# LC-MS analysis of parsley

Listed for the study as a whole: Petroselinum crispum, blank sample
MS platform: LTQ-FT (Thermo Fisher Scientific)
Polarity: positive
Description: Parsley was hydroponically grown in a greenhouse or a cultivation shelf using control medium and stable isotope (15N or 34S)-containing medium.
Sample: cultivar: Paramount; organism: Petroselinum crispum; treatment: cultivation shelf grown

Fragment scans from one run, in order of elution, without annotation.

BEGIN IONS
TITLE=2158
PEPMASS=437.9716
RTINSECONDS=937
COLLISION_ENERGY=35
392.015 5
393.987 100
END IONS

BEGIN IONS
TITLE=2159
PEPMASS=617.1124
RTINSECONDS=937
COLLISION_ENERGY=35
305.070 7
370.923 7
379.164 16
389.877 7
391.108 9
407.066 33
408.262 54
409.068 53
423.049 13
424.129 19
425.148 100
455.196 16
457.017 6
464.143 7
518.931 10
598.238 10
599.114 13
607.200 7
END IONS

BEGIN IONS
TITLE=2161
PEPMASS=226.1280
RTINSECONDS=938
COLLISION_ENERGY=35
162.957 12
208.120 13
208.918 100
END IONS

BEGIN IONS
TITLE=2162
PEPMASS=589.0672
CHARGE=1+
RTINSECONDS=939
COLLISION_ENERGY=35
277.040 15
307.044 28
319.044 4
336.905 8
367.089 27
391.093 15
397.085 22
409.127 76
426.993 100
545.236 4
571.084 8
END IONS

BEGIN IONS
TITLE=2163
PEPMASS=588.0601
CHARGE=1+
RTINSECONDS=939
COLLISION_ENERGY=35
216.040 9
275.854 4
305.921 9
345.101 5
365.029 12
382.042 16
383.426 4
395.179 8
408.210 4
424.972 32
425.904 33
438.306 4
453.530 4
491.788 4
544.095 100
570.108 10
END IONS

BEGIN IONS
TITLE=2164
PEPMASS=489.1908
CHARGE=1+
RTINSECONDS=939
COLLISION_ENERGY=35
147.195 42
231.216 21
232.108 42
244.994 20
311.926 40
320.354 16
327.138 16
355.096 49
360.106 29
366.027 25
383.176 17
399.007 100
401.295 23
417.220 37
425.861 21
471.060 56
476.380 68
479.842 78
END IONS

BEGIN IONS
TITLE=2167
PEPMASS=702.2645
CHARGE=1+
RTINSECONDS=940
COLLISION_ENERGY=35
450.060 40
492.897 10
512.590 43
536.072 100
563.529 51
604.244 8
640.142 28
659.575 13
660.428 24
END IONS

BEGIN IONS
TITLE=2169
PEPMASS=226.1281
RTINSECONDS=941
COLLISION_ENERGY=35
120.140 6
129.999 7
162.823 100
180.161 25
182.148 6
184.995 6
190.143 5
190.920 5
203.093 6
205.246 6
209.778 6
END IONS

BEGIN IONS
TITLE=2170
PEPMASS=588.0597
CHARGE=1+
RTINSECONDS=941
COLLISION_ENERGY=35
305.718 5
364.074 5
365.999 14
379.047 6
382.024 21
390.201 6
395.136 14
407.093 18
408.064 23
424.985 28
426.076 35
544.045 100
570.108 9
END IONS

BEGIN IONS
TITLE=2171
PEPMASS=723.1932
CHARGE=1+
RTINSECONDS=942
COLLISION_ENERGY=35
380.771 56
470.191 38
514.881 42
531.452 23
625.293 100
677.070 38
END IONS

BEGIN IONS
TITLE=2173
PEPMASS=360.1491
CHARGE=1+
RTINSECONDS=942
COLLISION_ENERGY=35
127.012 4
162.905 5
180.014 6
198.110 6
289.098 14
307.021 10
323.967 10
324.847 100
342.207 16
342.896 59
END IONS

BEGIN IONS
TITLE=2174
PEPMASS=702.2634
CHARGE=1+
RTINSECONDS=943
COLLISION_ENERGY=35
386.400 43
536.046 60
580.367 100
581.033 48
587.523 14
612.311 99
682.736 19
END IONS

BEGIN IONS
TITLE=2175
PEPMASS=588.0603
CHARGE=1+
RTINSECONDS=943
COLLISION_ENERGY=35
280.195 6
305.984 12
364.066 9
364.954 7
366.010 5
382.043 9
395.008 36
407.385 9
408.047 11
425.173 39
426.099 35
439.456 4
455.039 12
544.067 100
568.843 5
570.243 5
END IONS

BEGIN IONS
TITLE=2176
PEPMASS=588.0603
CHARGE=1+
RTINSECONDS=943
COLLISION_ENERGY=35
277.033 11
307.052 14
319.147 4
337.065 5
367.145 21
391.056 11
397.089 16
409.083 51
426.996 100
545.099 6
571.179 5
END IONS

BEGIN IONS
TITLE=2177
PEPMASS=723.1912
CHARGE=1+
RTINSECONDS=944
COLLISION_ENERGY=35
381.478 37
530.394 100
531.014 37
588.970 20
END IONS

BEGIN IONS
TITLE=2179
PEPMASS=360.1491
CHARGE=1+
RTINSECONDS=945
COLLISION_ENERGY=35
127.064 4
180.039 6
198.117 5
258.943 4
276.918 4
289.084 16
307.026 11
324.183 18
324.956 100
342.131 14
342.875 65
END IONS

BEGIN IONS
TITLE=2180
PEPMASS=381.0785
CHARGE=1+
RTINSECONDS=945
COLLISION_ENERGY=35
201.098 21
219.036 17
251.147 11
274.994 6
318.957 10
335.986 19
337.108 24
345.116 13
362.980 100
END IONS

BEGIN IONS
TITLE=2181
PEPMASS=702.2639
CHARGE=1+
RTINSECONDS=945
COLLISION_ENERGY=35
450.270 33
470.701 16
509.922 13
516.057 23
520.157 39
525.080 41
534.880 73
535.491 100
586.013 29
630.268 89
659.661 41
683.241 25
END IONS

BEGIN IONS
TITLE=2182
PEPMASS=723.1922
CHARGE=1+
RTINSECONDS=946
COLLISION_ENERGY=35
424.279 48
441.222 14
494.104 13
530.724 100
531.418 68
END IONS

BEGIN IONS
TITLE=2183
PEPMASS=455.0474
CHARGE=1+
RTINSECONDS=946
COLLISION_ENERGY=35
349.147 13
393.034 7
419.032 12
437.049 100
END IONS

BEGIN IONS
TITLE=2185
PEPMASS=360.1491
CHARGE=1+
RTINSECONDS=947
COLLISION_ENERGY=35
126.914 5
162.958 7
180.063 7
198.029 7
258.763 5
288.863 21
306.802 14
324.238 30
324.989 100
342.267 10
342.953 77
END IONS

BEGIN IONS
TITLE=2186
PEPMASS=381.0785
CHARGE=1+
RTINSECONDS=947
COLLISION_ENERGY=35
201.031 24
219.047 24
251.058 11
274.966 7
319.113 9
335.994 9
337.050 23
345.110 19
363.019 100
END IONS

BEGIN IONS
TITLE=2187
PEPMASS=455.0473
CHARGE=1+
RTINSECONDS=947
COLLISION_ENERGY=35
349.084 16
351.072 4
393.148 7
418.996 12
437.042 100
END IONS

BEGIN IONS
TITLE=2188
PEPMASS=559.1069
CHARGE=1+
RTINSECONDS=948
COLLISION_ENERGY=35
192.239 14
194.960 14
272.020 15
275.164 20
277.061 16
337.011 19
351.108 48
360.118 14
378.101 34
379.151 64
395.467 50
396.260 21
397.203 75
425.148 94
439.186 17
527.932 30
540.242 100
541.196 73
END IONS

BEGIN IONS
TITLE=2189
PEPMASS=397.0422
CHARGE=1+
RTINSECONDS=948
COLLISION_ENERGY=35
249.020 37
261.057 38
262.998 56
273.005 6
276.842 6
280.897 41
289.048 9
291.072 8
306.921 100
309.045 5
335.126 61
337.032 6
351.040 39
361.053 11
379.111 97
END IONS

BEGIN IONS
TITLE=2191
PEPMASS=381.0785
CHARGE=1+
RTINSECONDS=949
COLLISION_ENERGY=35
200.986 30
219.013 25
247.107 5
251.067 9
275.031 9
290.915 7
306.266 8
319.079 8
336.135 17
337.087 37
345.148 16
362.940 100
END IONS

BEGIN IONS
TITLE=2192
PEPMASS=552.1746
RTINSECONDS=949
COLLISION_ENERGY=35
251.100 12
360.172 22
370.360 17
374.015 5
379.190 21
413.025 13
417.055 5
423.204 100
429.983 8
454.011 16
465.304 4
469.840 6
481.133 6
505.989 5
507.976 18
517.201 7
531.328 4
534.199 5
END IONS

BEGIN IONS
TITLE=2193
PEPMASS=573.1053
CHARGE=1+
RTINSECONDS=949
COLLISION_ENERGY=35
260.977 8
291.141 6
303.146 5
320.918 9
350.263 5
365.140 60
381.113 25
393.141 12
411.204 7
439.201 42
469.050 4
493.170 10
513.355 4
537.254 12
555.251 100
END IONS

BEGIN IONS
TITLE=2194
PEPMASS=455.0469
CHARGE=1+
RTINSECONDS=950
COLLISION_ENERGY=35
349.142 13
393.054 4
419.090 10
437.052 100
END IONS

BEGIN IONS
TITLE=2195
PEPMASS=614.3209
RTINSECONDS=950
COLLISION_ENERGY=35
271.778 9
416.077 20
432.025 22
433.234 27
437.774 27
452.217 33
464.826 24
466.254 10
478.119 18
480.214 13
484.219 16
522.089 7
524.285 16
540.854 9
552.147 8
566.039 15
570.294 9
583.545 100
END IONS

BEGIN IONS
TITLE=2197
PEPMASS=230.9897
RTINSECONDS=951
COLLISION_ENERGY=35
69.972 21
123.080 12
141.985 44
143.137 75
159.013 30
161.117 12
168.886 29
174.983 18
183.967 25
185.037 47
189.980 35
200.975 15
202.131 14
203.078 12
204.887 13
212.224 18
213.102 100
214.157 36
END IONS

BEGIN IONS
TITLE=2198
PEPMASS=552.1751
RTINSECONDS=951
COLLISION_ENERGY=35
238.297 9
252.080 29
255.074 5
275.135 15
314.264 19
417.360 12
419.280 13
420.506 6
423.297 100
454.049 7
487.773 29
507.771 67
514.799 11
533.063 21
533.857 24
534.562 6
END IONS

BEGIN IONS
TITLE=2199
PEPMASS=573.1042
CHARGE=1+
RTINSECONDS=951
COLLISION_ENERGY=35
321.017 6
365.173 73
381.049 21
391.334 5
393.123 5
411.121 14
439.261 49
493.097 4
537.151 7
555.124 100
END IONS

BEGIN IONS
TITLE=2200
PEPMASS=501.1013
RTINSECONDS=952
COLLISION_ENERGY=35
217.132 14
219.221 11
261.115 5
293.085 31
306.829 11
321.016 22
324.975 23
335.126 6
336.927 9
339.165 14
353.119 4
365.252 33
367.121 100
397.246 6
413.124 5
415.331 6
482.158 5
483.137 11
END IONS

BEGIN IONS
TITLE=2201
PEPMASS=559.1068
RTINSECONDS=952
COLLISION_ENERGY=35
277.159 13
335.121 8
336.775 20
351.096 10
361.211 27
367.130 40
377.164 13
379.109 83
395.921 58
396.986 100
425.120 99
438.267 24
439.180 7
461.347 26
473.298 16
477.210 9
540.161 44
541.129 68
END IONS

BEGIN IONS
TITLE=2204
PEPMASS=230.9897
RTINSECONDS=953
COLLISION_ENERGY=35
70.029 9
137.100 8
142.141 27
143.137 15
153.187 7
158.977 19
168.982 26
171.090 6
175.068 20
184.924 95
189.166 11
189.970 15
200.901 9
203.002 20
212.086 12
213.058 100
214.135 11
221.984 6
END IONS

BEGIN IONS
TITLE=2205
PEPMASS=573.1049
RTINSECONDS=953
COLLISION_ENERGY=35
287.124 9
320.843 9
328.752 4
335.942 4
351.081 5
360.090 9
365.165 54
380.924 24
393.067 6
411.168 14
439.222 89
447.500 5
483.124 6
537.061 18
555.144 100
END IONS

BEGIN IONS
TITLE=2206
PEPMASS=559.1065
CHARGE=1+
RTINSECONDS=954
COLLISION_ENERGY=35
268.979 10
275.146 15
277.025 29
305.161 14
307.130 11
336.106 11
351.011 49
360.267 12
361.011 23
378.081 18
379.183 72
395.144 15
397.143 100
425.119 44
461.085 15
469.097 10
540.374 23
541.259 65
END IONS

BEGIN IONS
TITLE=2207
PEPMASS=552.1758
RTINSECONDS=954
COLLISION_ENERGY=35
244.173 12
309.059 8
322.228 6
352.350 9
360.289 13
399.880 5
417.514 34
423.212 100
437.115 18
439.139 45
447.264 7
454.085 66
493.241 5
534.356 51
END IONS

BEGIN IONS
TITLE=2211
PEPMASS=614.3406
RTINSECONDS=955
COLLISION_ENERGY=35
241.007 48
270.095 28
270.918 24
303.108 57
356.271 24
362.251 41
392.250 52
403.674 19
406.104 40
408.962 29
413.707 100
420.058 27
429.846 47
434.379 15
436.316 45
480.139 72
525.833 15
595.939 72
END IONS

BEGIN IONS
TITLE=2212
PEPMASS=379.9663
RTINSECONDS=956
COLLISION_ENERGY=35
305.312 8
335.987 100
361.124 10
END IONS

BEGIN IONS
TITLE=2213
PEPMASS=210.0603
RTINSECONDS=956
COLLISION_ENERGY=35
174.975 6
192.899 100
END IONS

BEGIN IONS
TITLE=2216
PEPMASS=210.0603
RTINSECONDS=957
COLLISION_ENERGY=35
174.974 6
192.855 100
END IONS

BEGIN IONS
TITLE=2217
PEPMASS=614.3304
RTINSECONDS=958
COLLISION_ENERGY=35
271.247 51
291.300 25
392.123 44
436.360 23
451.933 17
480.096 60
481.481 68
485.180 39
513.665 30
516.081 24
533.070 95
550.209 7
553.842 24
568.525 33
569.959 10
596.139 100
END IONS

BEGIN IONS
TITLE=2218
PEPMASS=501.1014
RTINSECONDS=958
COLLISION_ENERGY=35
194.191 7
218.800 12
279.118 5
293.017 67
306.939 14
320.241 8
321.172 17
325.047 29
337.746 5
338.981 20
365.267 37
367.216 100
368.983 5
397.028 15
398.105 6
411.257 16
455.222 7
483.132 13
END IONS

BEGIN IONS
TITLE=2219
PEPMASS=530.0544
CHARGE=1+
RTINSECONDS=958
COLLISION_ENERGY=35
276.921 27
306.828 22
309.068 4
336.837 11
351.022 8
369.109 17
397.004 100
END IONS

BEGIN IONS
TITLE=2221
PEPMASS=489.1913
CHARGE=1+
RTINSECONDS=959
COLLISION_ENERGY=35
249.959 44
281.145 59
288.200 34
315.339 19
327.321 41
334.235 80
341.045 45
355.089 29
365.274 44
385.222 100
387.927 29
391.274 15
401.214 45
410.221 17
458.796 19
470.202 47
470.859 20
END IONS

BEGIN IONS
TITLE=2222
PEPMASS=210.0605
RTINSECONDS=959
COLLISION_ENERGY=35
174.918 7
192.874 100
END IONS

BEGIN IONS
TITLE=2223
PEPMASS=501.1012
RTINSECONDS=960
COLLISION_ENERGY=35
219.111 8
247.018 4
285.090 4
293.043 48
301.102 4
321.033 24
325.203 24
338.124 7
339.039 15
365.143 25
367.214 100
369.053 4
371.368 7
396.781 11
419.773 7
END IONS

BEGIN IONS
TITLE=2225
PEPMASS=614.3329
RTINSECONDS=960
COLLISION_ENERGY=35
329.851 15
354.150 53
356.017 16
409.036 70
422.106 11
435.688 36
443.179 98
451.969 88
460.437 22
467.116 31
476.439 45
480.214 87
516.225 52
537.659 38
581.551 100
594.274 53
596.828 61
END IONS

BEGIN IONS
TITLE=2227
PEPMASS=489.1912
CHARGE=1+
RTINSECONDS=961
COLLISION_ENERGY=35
145.191 15
147.042 100
232.018 31
247.248 40
249.203 16
254.766 23
327.321 23
348.928 25
354.901 94
360.111 26
378.297 23
397.415 13
399.425 30
407.890 13
426.987 15
442.865 28
445.686 14
470.994 30
END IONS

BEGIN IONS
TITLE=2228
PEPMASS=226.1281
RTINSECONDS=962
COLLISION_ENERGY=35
162.941 10
208.752 100
END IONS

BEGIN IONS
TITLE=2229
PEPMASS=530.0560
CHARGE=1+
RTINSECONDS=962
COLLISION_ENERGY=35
277.043 17
289.062 4
306.991 15
336.776 8
369.158 9
396.952 100
END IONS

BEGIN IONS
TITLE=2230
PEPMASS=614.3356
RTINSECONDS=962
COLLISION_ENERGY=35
403.919 9
406.004 19
409.211 22
434.224 6
443.264 40
451.672 27
452.276 40
461.876 36
479.958 58
482.380 20
485.285 22
516.141 30
519.233 77
570.180 18
596.252 100
END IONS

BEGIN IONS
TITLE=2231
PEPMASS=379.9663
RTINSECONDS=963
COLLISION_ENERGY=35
250.965 4
305.260 7
335.988 100
361.127 5
END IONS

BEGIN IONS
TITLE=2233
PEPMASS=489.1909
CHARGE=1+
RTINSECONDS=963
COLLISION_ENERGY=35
147.081 73
230.927 11
287.976 16
355.052 100
359.063 13
367.095 13
373.651 25
378.097 18
387.977 13
389.219 15
390.096 21
407.791 17
424.793 55
425.512 11
426.261 39
427.169 17
445.162 12
471.226 98
END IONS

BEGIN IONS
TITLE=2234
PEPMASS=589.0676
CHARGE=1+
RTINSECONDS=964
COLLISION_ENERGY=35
277.084 10
306.942 29
318.987 9
336.978 9
367.019 32
381.154 7
391.056 8
396.979 17
408.986 59
427.118 100
571.161 10
END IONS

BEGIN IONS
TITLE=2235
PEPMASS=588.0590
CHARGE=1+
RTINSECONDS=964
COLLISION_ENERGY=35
276.201 5
300.159 5
305.022 9
365.102 6
380.084 6
382.169 24
395.134 44
396.009 13
406.959 4
408.181 27
425.291 41
426.189 26
438.154 5
455.051 9
543.497 25
544.200 100
556.207 9
570.028 7
END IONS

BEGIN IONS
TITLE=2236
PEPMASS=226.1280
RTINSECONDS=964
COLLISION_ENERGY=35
162.897 12
208.192 30
208.891 100
END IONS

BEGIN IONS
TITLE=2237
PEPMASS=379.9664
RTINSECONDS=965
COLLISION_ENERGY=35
305.230 7
335.959 100
361.171 5
END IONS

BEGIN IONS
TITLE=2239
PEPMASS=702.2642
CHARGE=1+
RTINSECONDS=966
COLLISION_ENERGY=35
317.131 49
461.703 6
492.934 27
497.481 54
522.384 27
536.138 26
568.123 100
580.313 9
657.774 14
END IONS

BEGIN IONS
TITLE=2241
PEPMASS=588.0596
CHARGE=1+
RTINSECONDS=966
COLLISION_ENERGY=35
365.015 6
382.054 28
395.044 54
395.873 7
407.485 11
408.196 16
424.980 19
426.057 13
544.169 100
570.079 7
END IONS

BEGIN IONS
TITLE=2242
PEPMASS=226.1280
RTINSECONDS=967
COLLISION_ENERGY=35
163.044 10
180.062 5
208.075 20
208.916 100
END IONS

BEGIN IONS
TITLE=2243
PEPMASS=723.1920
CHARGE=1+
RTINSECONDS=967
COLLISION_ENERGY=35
228.839 29
337.846 36
381.103 32
466.797 33
531.153 46
561.356 100
663.538 37
705.318 28
END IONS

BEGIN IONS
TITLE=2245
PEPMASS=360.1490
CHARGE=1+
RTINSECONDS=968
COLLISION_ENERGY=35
127.057 4
144.849 4
162.821 7
180.077 5
197.997 6
258.989 4
276.882 4
289.052 15
306.828 14
324.175 18
324.976 100
342.763 92
END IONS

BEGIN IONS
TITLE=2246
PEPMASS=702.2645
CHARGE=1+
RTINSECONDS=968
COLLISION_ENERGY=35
428.809 31
446.073 100
509.743 45
535.201 17
565.997 47
568.002 56
END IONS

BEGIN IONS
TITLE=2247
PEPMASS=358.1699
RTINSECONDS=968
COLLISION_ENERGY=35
115.057 4
208.853 10
229.128 5
257.979 7
258.914 20
294.934 100
339.816 6
340.737 48
END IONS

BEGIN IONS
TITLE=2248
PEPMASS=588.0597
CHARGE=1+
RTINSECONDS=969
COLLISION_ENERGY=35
277.021 9
306.945 20
337.116 5
366.981 21
390.912 10
397.275 12
408.475 4
409.124 40
427.039 100
544.180 9
END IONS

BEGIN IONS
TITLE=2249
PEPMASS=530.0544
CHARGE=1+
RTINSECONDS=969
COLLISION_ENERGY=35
248.030 22
276.022 19
278.099 8
318.255 10
322.009 65
349.290 9
350.203 9
359.073 9
367.775 97
395.272 76
396.102 100
413.107 17
422.102 11
432.213 13
448.427 11
482.909 15
486.072 30
486.927 16
END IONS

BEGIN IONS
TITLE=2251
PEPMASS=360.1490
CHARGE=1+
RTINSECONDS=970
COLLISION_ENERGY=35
162.869 5
180.000 6
198.041 6
288.884 18
307.043 8
324.759 100
342.163 10
342.986 62
END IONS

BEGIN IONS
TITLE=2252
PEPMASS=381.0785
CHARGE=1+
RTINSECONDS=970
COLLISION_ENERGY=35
201.056 18
219.069 17
251.072 4
275.038 9
290.933 6
319.049 6
335.315 8
335.973 44
336.997 23
345.102 19
362.969 100
END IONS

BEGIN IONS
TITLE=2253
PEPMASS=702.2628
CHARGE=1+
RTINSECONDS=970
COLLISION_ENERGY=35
359.202 50
481.194 25
524.275 16
535.477 10
568.006 100
654.698 14
END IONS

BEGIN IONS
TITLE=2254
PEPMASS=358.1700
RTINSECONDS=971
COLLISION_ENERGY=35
115.082 5
208.829 8
258.280 12
258.909 30
294.048 9
294.898 100
340.248 29
340.911 29
END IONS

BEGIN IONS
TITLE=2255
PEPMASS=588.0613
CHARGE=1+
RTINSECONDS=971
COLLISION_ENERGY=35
275.101 9
336.149 5
382.128 22
389.983 4
395.067 25
395.999 13
407.877 13
425.013 15
426.060 25
544.061 100
570.171 6
END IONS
